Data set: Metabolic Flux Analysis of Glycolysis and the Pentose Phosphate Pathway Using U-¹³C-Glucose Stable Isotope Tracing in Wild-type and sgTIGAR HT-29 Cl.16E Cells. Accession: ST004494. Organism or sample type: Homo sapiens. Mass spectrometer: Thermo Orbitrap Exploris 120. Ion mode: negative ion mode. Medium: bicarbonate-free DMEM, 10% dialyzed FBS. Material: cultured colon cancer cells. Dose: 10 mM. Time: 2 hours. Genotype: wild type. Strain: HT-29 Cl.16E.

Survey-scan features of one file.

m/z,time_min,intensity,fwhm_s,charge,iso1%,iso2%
130.999,6.79,2.0e5,4,-,-,-
601.009,6.79,1.4e6,4,1,20,5
196.036,6.79,7.7e5,3,1,23,-
78.959,6.79,7.1e5,6,-,-,-
175.016,6.79,5.9e5,3,1,12,26
85.029,6.79,4.3e5,4,-,-,-
618.020,6.79,2.8e5,3,-,-,-
615.010,6.79,2.7e5,4,-,-,-
118.041,6.79,2.4e5,4,-,-,-
634.028,6.79,1.9e5,4,-,-,-
629.011,6.79,1.5e6,4,1,13,6
129.019,6.79,3.9e5,2,-,-,-
732.996,6.79,2.9e5,5,-,-,-
626.001,6.79,2.8e5,4,-,-,-
203.087,6.79,2.5e5,4,-,-,-
589.061,6.79,2.2e5,3,-,-,-
88.012,6.79,1.8e5,4,-,-,-
748.971,6.79,1.8e5,5,-,-,-
650.993,6.80,5.0e5,5,-,-,-
205.035,6.80,1.9e5,3,-,-,-
644.971,6.80,3.1e5,5,1,24,-
135.021,6.81,5.6e5,5,-,-,-
89.024,6.81,3.3e5,91,-,-,-
96.970,6.82,4.7e5,17,-,-,-
465.982,6.82,2.1e5,7,-,-,-
116.929,6.83,9.5e5,14,-,-,-
195.906,6.83,3.6e5,21,-,-,-
272.883,6.83,3.4e5,13,-,-,-
134.047,6.83,2.8e5,79,-,-,-
143.991,6.85,3.4e5,3,-,-,-
78.959,6.85,5.8e5,4,-,-,-
516.941,6.85,1.9e5,7,-,-,-
472.977,6.86,9.9e5,8,-,-,-
477.994,6.86,9.8e5,8,-,-,-
494.959,6.86,3.3e5,8,-,-,-
499.963,6.86,2.6e5,8,1,28,12
494.946,6.86,2.5e5,8,1,20,-
499.976,6.87,3.1e5,8,1,21,10
521.958,6.87,1.9e5,7,1,24,12
393.011,6.87,2.1e5,8,1,15,-
398.027,6.88,2.3e5,8,-,-,-
143.991,6.89,4.7e5,3,-,-,-
78.959,6.91,4.8e5,9,-,-,-
194.906,6.92,1.6e6,4,-,-,-
116.973,6.95,2.5e5,10,-,-,-
364.961,6.97,2.1e5,15,-,-,-
387.026,6.97,2.4e5,44,-,-,-
143.991,6.98,6.4e5,8,1,3,-
282.958,6.98,2.8e5,16,-,-,-
116.973,6.99,2.6e5,7,-,-,-
191.020,7.05,3.3e5,9,-,-,-
141.017,7.06,1.9e6,4,-,-,-
78.959,7.06,3.0e5,1,-,-,-
133.014,7.07,7.8e5,20,-,-,-
154.947,7.07,3.6e5,71,-,-,-
231.063,7.08,3.1e5,8,-,-,-
258.082,7.08,9.3e5,8,-,-,-
78.959,7.08,2.9e5,6,-,-,-
131.083,7.09,1.6e6,8,-,-,-
369.198,7.09,5.4e5,6,1,14,-
501.117,7.09,2.3e5,11,-,-,-
156.078,7.09,2.0e5,9,-,-,-
255.108,7.10,1.3e6,10,1,9,-
419.114,7.10,2.9e5,10,-,-,-
337.111,7.10,2.5e5,9,1,16,-
135.021,7.10,1.9e5,7,-,-,-
141.017,7.12,1.8e6,1,-,-,-
96.970,7.16,3.2e5,2,-,-,-
191.020,7.18,2.4e5,27,-,-,-
131.083,7.20,6.5e5,1,-,-,-
96.970,7.25,2.9e5,4,-,-,-
134.895,7.25,2.5e5,12,-,-,-
168.989,7.26,5.5e5,24,-,-,-
116.973,7.26,2.8e5,10,-,-,-
305.023,7.26,3.3e5,44,1,10,-
143.991,7.27,6.5e5,12,-,-,-
116.972,7.29,2.7e5,2,-,-,-
96.970,7.32,2.7e5,3,-,-,-
78.959,7.32,2.5e5,2,-,-,-
223.020,7.33,2.5e5,109,-,-,-
116.929,7.35,8.1e5,17,-,-,-
116.973,7.35,2.8e5,3,-,-,-
134.895,7.35,2.3e5,2,-,-,-
85.004,7.35,1.8e5,35,-,-,-
143.991,7.37,6.9e5,14,-,-,-
78.959,7.37,2.5e5,2,-,-,-
78.959,7.40,2.5e5,2,-,-,-
134.895,7.40,2.4e5,6,-,-,-
145.098,7.42,3.2e5,2,-,-,-
96.970,7.42,2.6e5,12,-,-,-
240.871,7.43,2.2e5,19,-,-,-
116.929,7.44,7.6e5,5,-,-,-
168.989,7.44,5.5e5,11,-,-,-
78.959,7.45,2.7e5,2,-,-,-
78.959,7.47,2.8e5,2,-,-,-
173.104,7.47,2.2e5,8,-,-,-
141.017,7.47,1.9e6,4,-,-,-
116.929,7.50,6.9e5,5,-,-,-
134.895,7.50,2.5e5,3,-,-,-
78.959,7.51,2.7e5,2,-,-,-
230.076,7.53,7.5e5,14,-,-,-
143.991,7.54,3.5e5,4,-,-,-
78.959,7.54,3.0e5,1,-,-,-
313.186,7.54,2.0e5,10,-,-,-
203.057,7.54,1.9e5,14,-,-,-
227.101,7.56,6.9e5,16,-,-,-
78.959,7.56,3.1e5,1,-,-,-
168.989,7.57,5.8e5,5,-,-,-
216.060,7.57,2.2e5,18,-,-,-
131.083,7.58,9.3e5,8,1,6,-
134.895,7.58,2.6e5,2,-,-,-
78.959,7.58,3.2e5,5,-,-,-
168.989,7.60,5.7e5,2,-,-,-
143.991,7.61,3.5e5,1,-,-,-
481.977,7.61,1.5e6,26,-,-,-
402.011,7.61,3.5e5,26,-,-,-
213.086,7.62,2.2e5,19,-,-,-
141.017,7.62,1.8e6,3,-,-,-
168.989,7.62,5.4e5,1,-,-,-
525.941,7.62,3.8e5,24,-,-,-
563.968,7.64,3.5e5,32,-,-,-
134.895,7.64,2.6e5,5,-,-,-
168.989,7.65,6.0e5,10,-,-,-
116.973,7.65,1.9e5,9,-,-,-
503.959,7.67,6.1e5,27,-,-,-
143.991,7.67,4.3e5,4,-,-,-
134.895,7.67,2.7e5,2,-,-,-
585.950,7.68,2.0e5,33,-,-,-
251.470,7.68,3.6e5,27,-,-,-
78.959,7.70,2.8e5,2,-,-,-
116.972,7.70,2.0e5,2,-,-,-
194.906,7.70,1.1e6,8,-,-,-
96.970,7.70,2.0e5,3,-,-,-
116.929,7.72,7.5e5,9,-,-,-
201.026,7.72,4.4e5,48,-,-,-
116.972,7.72,2.4e5,1,-,-,-
134.895,7.73,2.9e5,10,-,-,-
255.233,7.74,6.6e5,119,-,-,-
143.991,7.74,4.9e5,4,-,-,-
78.959,7.75,3.0e5,4,-,-,-
194.906,7.77,1.0e6,1,-,-,-
116.972,7.77,2.6e5,3,-,-,-
112.052,7.77,5.1e5,11,-,-,-
119.947,7.77,2.1e5,55,-,-,-
194.906,7.78,9.8e5,1,-,-,-
116.972,7.78,2.4e5,1,-,-,-
96.970,7.80,1.9e5,38,-,-,-
116.972,7.81,2.7e5,1,-,-,-
78.959,7.81,2.5e5,3,-,-,-
116.929,7.82,7.4e5,2,-,-,-
145.098,7.84,4.4e5,1,-,-,-
194.906,7.84,9.2e5,1,-,-,-
78.959,7.85,2.4e5,2,-,-,-
145.098,7.86,4.0e5,6,-,-,-
119.947,7.86,2.7e5,9,-,-,-
116.929,7.86,7.7e5,5,-,-,-
78.959,7.87,2.3e5,4,-,-,-
112.052,7.88,5.0e5,4,-,-,-
168.989,7.90,6.2e5,5,-,-,-
143.991,7.90,6.1e5,9,-,-,-
134.895,7.91,2.6e5,3,-,-,-
116.973,7.92,3.0e5,8,-,-,-
78.959,7.95,2.1e5,3,-,-,-
145.098,7.95,2.6e5,11,-,-,-
116.973,7.98,2.9e5,3,-,-,-
116.972,8.01,2.8e5,1,-,-,-
78.959,8.03,1.9e5,25,-,-,-
116.972,8.04,3.0e5,2,-,-,-
119.947,8.04,2.7e5,6,-,-,-
134.895,8.04,2.4e5,2,-,-,-
116.972,8.06,3.0e5,7,-,-,-
143.991,8.06,6.9e5,9,-,-,-
85.004,8.10,2.2e5,35,-,-,-
134.895,8.12,2.6e5,4,-,-,-
168.989,8.14,6.8e5,15,-,-,-
119.947,8.18,3.1e5,8,-,-,-
134.895,8.19,2.5e5,2,-,-,-
134.895,8.20,2.6e5,2,-,-,-
116.973,8.21,2.9e5,4,-,-,-
143.991,8.22,7.2e5,9,-,-,-
410.987,8.22,3.5e5,63,-,-,-
116.929,8.23,7.1e5,13,-,-,-
119.947,8.23,3.2e5,3,-,-,-
116.973,8.23,3.1e5,2,-,-,-
345.016,8.24,1.8e5,68,-,-,-
134.895,8.25,2.5e5,3,-,-,-
116.972,8.25,3.0e5,1,-,-,-
168.989,8.27,6.5e5,4,-,-,-
119.947,8.27,3.2e5,1,-,-,-
116.972,8.28,3.0e5,2,-,-,-
134.895,8.29,2.4e5,2,-,-,-
134.047,8.29,1.8e5,15,-,-,-
116.972,8.30,2.8e5,1,-,-,-
143.991,8.31,6.9e5,9,-,-,-
168.989,8.32,6.7e5,4,-,-,-
116.972,8.33,3.0e5,2,-,-,-
134.895,8.33,2.5e5,2,-,-,-
119.947,8.34,3.6e5,5,-,-,-
134.895,8.35,2.5e5,1,-,-,-
328.984,8.35,3.1e5,72,-,-,-
168.989,8.37,6.7e5,1,-,-,-
134.895,8.38,2.5e5,2,-,-,-
168.989,8.40,7.1e5,6,-,-,-
116.972,8.41,2.9e5,2,-,-,-
134.895,8.41,2.6e5,2,-,-,-
119.947,8.41,4.0e5,3,-,-,-
143.991,8.43,6.9e5,8,-,-,-
116.972,8.45,2.8e5,4,-,-,-
134.895,8.47,2.7e5,2,-,-,-
112.052,8.48,4.9e5,61,-,-,-
73.030,8.51,1.9e5,7,-,-,-
168.989,8.51,7.5e5,3,-,-,-
154.947,8.51,1.9e5,8,-,-,-
134.895,8.51,2.6e5,4,-,-,-
120.032,8.51,1.8e5,37,-,-,-
116.929,8.52,6.8e5,16,-,-,-
134.047,8.53,1.9e5,6,-,-,-
119.947,8.55,4.2e5,9,-,-,-
143.991,8.56,5.8e5,3,-,-,-
116.972,8.56,2.5e5,1,-,-,-
85.004,8.57,2.2e5,15,-,-,-
194.906,8.59,4.8e5,40,-,-,-
134.895,8.59,2.8e5,6,-,-,-
119.947,8.60,4.2e5,2,-,-,-
116.972,8.61,2.6e5,3,-,-,-
119.947,8.64,4.4e5,5,-,-,-
134.895,8.65,2.8e5,3,-,-,-
143.991,8.65,5.1e5,6,-,-,-
168.989,8.66,7.8e5,8,-,-,-
116.972,8.67,2.6e5,4,-,-,-
331.959,8.68,2.3e5,89,-,-,-
119.947,8.71,4.5e5,2,-,-,-
246.981,8.71,3.7e5,95,-,-,-
116.972,8.72,2.4e5,1,-,-,-
209.155,8.72,1.8e5,107,-,-,-
119.947,8.73,4.9e5,3,-,-,-
134.895,8.74,3.0e5,4,-,-,-
143.991,8.75,4.2e5,10,-,-,-
134.895,8.76,2.9e5,1,-,-,-
168.989,8.77,8.5e5,11,-,-,-
119.947,8.77,4.8e5,1,-,-,-
116.972,8.77,2.2e5,4,-,-,-
73.030,8.77,2.1e5,9,-,-,-
119.947,8.80,5.1e5,3,-,-,-
116.972,8.81,2.1e5,1,-,-,-
141.017,8.83,1.6e6,2,-,-,-
85.004,8.83,2.0e5,11,-,-,-
119.947,8.86,5.1e5,3,-,-,-
116.972,8.86,2.1e5,3,-,-,-
168.989,8.88,8.7e5,2,-,-,-
116.929,8.88,6.9e5,13,-,-,-
134.895,8.88,3.3e5,2,-,-,-
119.947,8.89,5.7e5,2,-,-,-
73.030,8.89,2.1e5,12,-,-,-
143.991,8.92,3.2e5,7,-,-,-
168.989,8.92,9.0e5,3,-,-,-
116.929,8.92,7.2e5,2,-,-,-
134.895,8.93,3.2e5,3,-,-,-
116.972,8.93,1.8e5,2,-,-,-
121.944,8.95,2.0e5,7,-,-,-
112.052,8.96,4.5e5,35,-,-,-
134.047,8.97,1.8e5,14,-,-,-
212.075,8.98,1.9e5,45,-,-,-
119.947,8.99,5.7e5,7,-,-,-
134.895,8.99,3.2e5,4,-,-,-
116.929,8.99,7.0e5,11,-,-,-
85.004,9.01,2.2e5,13,-,-,-
141.017,9.03,1.4e6,2,-,-,-
168.989,9.03,9.3e5,5,-,-,-
384.972,9.06,7.7e5,123,-,-,-
141.017,9.08,1.5e6,7,-,-,-
134.895,9.08,3.3e5,5,-,-,-
121.944,9.09,2.2e5,12,-,-,-
101.061,9.10,2.0e5,5,-,-,-
73.030,9.11,2.4e5,14,-,-,-
116.972,9.11,1.8e5,3,-,-,-
168.989,9.14,9.6e5,4,-,-,-
119.947,9.14,5.9e5,3,-,-,-
212.075,9.14,1.9e5,28,-,-,-
116.929,9.15,7.3e5,6,-,-,-
134.895,9.16,3.3e5,3,-,-,-
119.947,9.16,6.0e5,1,-,-,-
143.991,9.17,2.7e5,6,-,-,-
94.981,9.18,1.9e5,24,-,-,-
141.017,9.18,1.5e6,6,-,-,-
101.061,9.18,1.9e5,8,-,-,-
119.947,9.19,5.9e5,2,-,-,-
154.947,9.19,2.4e5,38,-,-,-
168.989,9.21,9.6e5,4,-,-,-
143.991,9.21,2.5e5,1,-,-,-
283.264,9.23,8.0e5,53,-,-,-
119.947,9.23,5.7e5,3,-,-,-
94.981,9.24,2.0e5,19,-,-,-
143.991,9.25,2.5e5,2,-,-,-
112.986,9.25,2.1e5,38,-,-,-
85.004,9.25,2.6e5,22,-,-,-
209.155,9.26,3.0e5,41,-,-,-
119.947,9.28,5.7e5,1,-,-,-
101.061,9.28,1.9e5,7,-,-,-
116.929,9.29,7.2e5,6,-,-,-
141.017,9.31,1.6e6,6,-,-,-
134.895,9.31,2.7e5,2,-,-,-
227.202,9.31,2.1e5,51,-,-,-
168.989,9.32,9.3e5,3,-,-,-
281.249,9.33,2.8e5,55,-,-,-
119.947,9.33,6.3e5,4,-,-,-
121.944,9.33,2.0e5,14,-,-,-
134.047,9.33,1.9e5,19,-,-,-
134.895,9.34,3.1e5,2,-,-,-
73.030,9.34,2.3e5,11,-,-,-
116.972,9.34,1.8e5,8,-,-,-
231.944,9.35,1.8e5,34,-,-,-
134.895,9.36,2.7e5,5,-,-,-
141.017,9.37,1.6e6,2,-,-,-
172.958,9.37,2.0e5,7,-,-,-
116.929,9.39,7.0e5,4,-,-,-
101.061,9.39,1.8e5,1,-,-,-
253.217,9.40,2.0e5,54,-,-,-
168.989,9.43,9.5e5,4,-,-,-
101.061,9.43,1.9e5,2,-,-,-
134.047,9.43,1.8e5,2,-,-,-
73.030,9.43,2.2e5,6,-,-,-
141.017,9.45,1.7e6,6,-,-,-
223.028,9.45,1.4e6,54,-,-,-
134.895,9.45,2.8e5,3,-,-,-
101.061,9.45,1.8e5,4,-,-,-
134.047,9.46,1.8e5,2,-,-,-
116.929,9.46,7.0e5,6,-,-,-
119.947,9.47,5.6e5,2,-,-,-
134.895,9.48,2.4e5,2,-,-,-
143.991,9.49,2.6e5,11,-,-,-
239.060,9.50,3.8e5,50,-,-,-
120.032,9.57,2.0e5,20,-,-,-
120.032,9.66,2.0e5,4,-,-,-
120.032,9.75,2.0e5,1,-,-,-
120.032,9.77,1.9e5,2,-,-,-
120.032,9.84,1.9e5,2,-,-,-
120.032,9.85,2.0e5,3,-,-,-
